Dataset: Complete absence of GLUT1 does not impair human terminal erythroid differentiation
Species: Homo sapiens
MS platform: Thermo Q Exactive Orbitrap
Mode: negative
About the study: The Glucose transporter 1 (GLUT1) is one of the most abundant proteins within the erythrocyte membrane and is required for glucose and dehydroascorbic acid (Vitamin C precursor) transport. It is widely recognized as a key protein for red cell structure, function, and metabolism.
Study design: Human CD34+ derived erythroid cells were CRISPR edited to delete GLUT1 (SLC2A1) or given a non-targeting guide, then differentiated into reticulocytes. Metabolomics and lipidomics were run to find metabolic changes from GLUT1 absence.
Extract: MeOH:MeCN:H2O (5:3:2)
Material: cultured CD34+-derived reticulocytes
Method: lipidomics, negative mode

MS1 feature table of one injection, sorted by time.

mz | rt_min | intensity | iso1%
237.1240 | 0.73 | 2.0e4 | -
227.1397 | 0.73 | 2.0e4 | -
233.1042 | 0.73 | 1.5e4 | -
187.1080 | 0.73 | 1.1e4 | -
149.0709 | 0.73 | 9.8e4 | -
235.9783 | 0.73 | 6.5e4 | -
158.8920 | 0.73 | 4.6e4 | -
222.1244 | 0.73 | 4.2e4 | -
210.1242 | 0.73 | 3.6e4 | -
231.1248 | 0.73 | 2.6e4 | -
327.1813 | 0.73 | 2.6e4 | -
185.0923 | 0.73 | 2.4e4 | -
192.0770 | 0.73 | 2.3e4 | -
138.0660 | 0.73 | 2.2e4 | -
252.1353 | 0.73 | 1.8e4 | -
1177.1762 | 0.73 | 1.7e4 | -
264.1353 | 0.73 | 1.6e4 | -
202.1078 | 0.73 | 1.6e4 | -
288.1817 | 0.73 | 1.2e4 | -
273.1355 | 0.74 | 1.7e4 | -
149.0597 | 0.74 | 1.5e4 | -
246.9407 | 0.74 | 1.4e4 | -
134.8638 | 0.74 | 1.4e4 | -
200.1286 | 0.74 | 1.4e4 | -
1115.2111 | 0.74 | 1.3e4 | -
241.0561 | 0.74 | 1.2e4 | -
199.1081 | 0.75 | 2.0e4 | -
206.1292 | 0.75 | 1.4e4 | -
277.1673 | 0.75 | 1.2e4 | -
257.1506 | 0.75 | 2.2e4 | -
141.0214 | 0.75 | 2.1e4 | -
165.0547 | 0.75 | 2.0e4 | -
275.0174 | 0.75 | 1.2e4 | -
284.1616 | 0.76 | 1.8e4 | -
207.1245 | 0.76 | 1.5e4 | -
255.0792 | 0.77 | 1.4e5 | 17
132.0554 | 0.77 | 5.0e4 | -
197.0925 | 0.77 | 4.5e4 | -
180.1133 | 0.77 | 2.2e4 | -
147.0664 | 0.77 | 1.9e4 | -
190.8551 | 0.77 | 1.3e4 | -
464.3016 | 0.77 | 2.0e4 | -
141.0100 | 0.77 | 1.6e4 | -
168.8352 | 0.77 | 1.2e4 | -
236.0790 | 0.77 | 1.1e4 | -
164.0707 | 0.78 | 2.3e4 | -
168.0656 | 0.78 | 2.0e4 | -
252.0999 | 0.78 | 1.8e4 | -
175.0615 | 0.78 | 1.7e4 | -
245.1401 | 0.78 | 1.2e4 | -
286.1662 | 0.78 | 1.2e4 | -
166.0611 | 0.79 | 1.8e4 | -
540.0534 | 0.79 | 1.2e4 | -
135.0552 | 0.80 | 3.5e4 | -
218.0931 | 0.80 | 1.3e4 | -
189.9787 | 0.80 | 1.2e4 | -
234.1578 | 0.80 | 1.1e4 | -
474.2278 | 0.81 | 1.4e4 | -
204.0773 | 0.81 | 1.1e4 | -
216.8480 | 0.81 | 1.1e4 | -
208.8481 | 0.82 | 4.0e4 | -
157.0508 | 0.82 | 2.1e4 | -
391.1739 | 0.82 | 1.9e4 | -
241.1443 | 0.82 | 1.5e4 | -
331.1529 | 0.82 | 1.1e4 | -
189.1025 | 0.82 | 1.1e4 | -
206.8501 | 0.83 | 5.0e4 | -
214.8510 | 0.83 | 3.4e4 | -
281.1757 | 0.83 | 1.6e4 | -
241.1087 | 0.83 | 1.4e4 | -
196.0972 | 0.83 | 1.4e4 | -
237.9734 | 0.83 | 1.2e4 | -
243.1348 | 0.83 | 1.2e4 | -
1116.2120 | 0.83 | 1.1e4 | 97
1176.1793 | 0.83 | 1.1e4 | -
263.1653 | 0.84 | 3.3e4 | -
179.1011 | 0.84 | 1.7e4 | -
214.1443 | 0.84 | 1.2e4 | -
240.8705 | 0.84 | 1.2e4 | -
150.8885 | 0.85 | 2.5e4 | -
175.0868 | 0.85 | 2.0e4 | -
241.1192 | 0.85 | 1.4e4 | -
244.1200 | 0.85 | 1.3e4 | -
156.0557 | 0.85 | 1.2e4 | -
213.1129 | 0.85 | 1.1e4 | -
210.1129 | 0.85 | 1.1e4 | -
145.0760 | 0.85 | 1.1e4 | -
259.1201 | 0.85 | 1.0e4 | -
221.1039 | 0.85 | 1.4e4 | -
138.0742 | 0.85 | 1.3e4 | -
201.0772 | 0.85 | 1.2e4 | -
183.1130 | 0.86 | 8.3e4 | -
144.0556 | 0.86 | 1.9e4 | -
133.0508 | 0.86 | 1.4e4 | -
153.0910 | 0.86 | 1.0e4 | -
146.0712 | 0.87 | 3.4e4 | -
327.1813 | 0.87 | 2.7e4 | -
263.1514 | 0.87 | 1.7e4 | -
279.1603 | 0.87 | 1.2e4 | -
209.8492 | 0.87 | 5.3e4 | -
154.1055 | 0.87 | 1.1e4 | -
212.1036 | 0.88 | 4.0e4 | -
307.1551 | 0.88 | 2.0e4 | -
132.9222 | 0.88 | 1.5e4 | -
398.9819 | 0.88 | 9.6e3 | -
202.1077 | 0.89 | 1.8e4 | -
173.0922 | 0.89 | 1.3e4 | -
167.0703 | 0.89 | 1.3e4 | -
177.9674 | 0.89 | 1.1e4 | -
240.8705 | 0.90 | 1.5e4 | -
132.0443 | 0.90 | 1.4e4 | -
189.9788 | 0.90 | 1.3e4 | -
251.1650 | 0.90 | 1.3e4 | -
167.1180 | 0.90 | 1.2e4 | -
200.1286 | 0.90 | 1.1e4 | -
745.1394 | 0.90 | 1.1e4 | -
151.0696 | 0.90 | 1.1e4 | -
238.1194 | 0.90 | 1.6e4 | -
308.1617 | 0.90 | 1.3e4 | -
251.1400 | 0.90 | 1.2e4 | -
893.1557 | 0.90 | 1.1e4 | -
278.9812 | 0.90 | 9.2e3 | -
180.8550 | 0.91 | 4.1e4 | -
147.0553 | 0.91 | 2.9e4 | -
162.9389 | 0.91 | 1.5e4 | -
391.1740 | 0.91 | 1.4e4 | -
209.1541 | 0.91 | 1.1e5 | 12
236.9914 | 0.91 | 2.0e4 | -
174.9537 | 0.91 | 1.2e4 | -
213.1128 | 0.91 | 1.1e4 | -
128.0704 | 0.91 | 1.1e4 | -
182.9495 | 0.91 | 9.7e3 | -
235.1448 | 0.92 | 1.1e4 | -
189.1025 | 0.92 | 1.1e4 | -
279.1600 | 0.92 | 1.0e4 | -
265.1807 | 0.94 | 1.8e4 | -
1177.1774 | 0.94 | 1.4e4 | -
243.1348 | 0.94 | 1.3e4 | -
254.1509 | 0.94 | 1.2e4 | -
280.1665 | 0.94 | 1.2e4 | -
289.1444 | 0.95 | 2.6e4 | -
229.1806 | 0.95 | 1.3e4 | -
301.1666 | 0.95 | 1.2e4 | -
212.8451 | 0.95 | 1.2e4 | -
249.1130 | 0.96 | 7.8e4 | -
215.1646 | 0.96 | 1.5e4 | -
662.1021 | 0.96 | 1.1e4 | -
175.9615 | 0.96 | 1.1e4 | -
178.0866 | 0.96 | 9.3e3 | -
339.1812 | 0.96 | 1.2e5 | 20
204.0257 | 0.96 | 1.6e4 | -
239.0953 | 0.96 | 1.4e4 | -
212.8490 | 0.98 | 7.8e4 | -
375.1582 | 0.98 | 2.4e4 | -
182.8607 | 0.99 | 9.1e4 | -
179.8593 | 0.99 | 7.3e4 | -
182.8558 | 0.99 | 7.1e4 | -
249.1858 | 0.99 | 6.9e4 | -
169.1224 | 0.99 | 3.8e4 | -
181.8563 | 0.99 | 3.4e4 | -
478.1984 | 0.99 | 2.5e4 | -
1176.1790 | 0.99 | 1.5e4 | -
142.0861 | 0.99 | 1.5e4 | -
270.2154 | 0.99 | 1.4e4 | -
1116.2126 | 0.99 | 1.3e4 | -
177.8591 | 1.00 | 1.4e5 | -
174.8600 | 1.00 | 1.2e5 | -
176.8581 | 1.00 | 9.6e4 | -
193.1589 | 1.00 | 6.9e4 | -
197.1539 | 1.00 | 6.3e4 | -
241.1442 | 1.00 | 5.0e4 | -
587.3588 | 1.00 | 4.1e4 | -
457.1822 | 1.00 | 3.8e4 | -
218.0943 | 1.00 | 3.3e4 | -
167.1067 | 1.00 | 3.1e4 | -
353.1314 | 1.00 | 2.7e4 | -
410.1138 | 1.00 | 2.5e4 | -
239.1398 | 1.00 | 2.5e4 | -
216.8480 | 1.00 | 1.7e4 | -
167.0703 | 1.00 | 1.3e4 | -
283.1916 | 1.00 | 1.2e4 | -
143.0451 | 1.01 | 1.5e5 | -
391.1527 | 1.01 | 1.5e5 | 32
329.1523 | 1.01 | 1.3e5 | 19
153.1022 | 1.01 | 1.3e5 | -
192.1144 | 1.01 | 1.1e5 | -
393.1010 | 1.01 | 9.3e4 | 29
356.1715 | 1.01 | 9.0e4 | -
185.5547 | 1.01 | 7.4e4 | -
351.1341 | 1.01 | 7.3e4 | -
291.1602 | 1.01 | 6.8e4 | -
378.1531 | 1.01 | 6.1e4 | -
177.0910 | 1.01 | 3.4e4 | -
214.1887 | 1.01 | 3.1e4 | -
214.8459 | 1.01 | 2.7e4 | -
159.1015 | 1.01 | 2.3e4 | -
219.1748 | 1.01 | 2.3e4 | -
297.1708 | 1.01 | 2.0e4 | -
247.1199 | 1.01 | 1.9e4 | -
1028.1593 | 1.01 | 1.8e4 | -
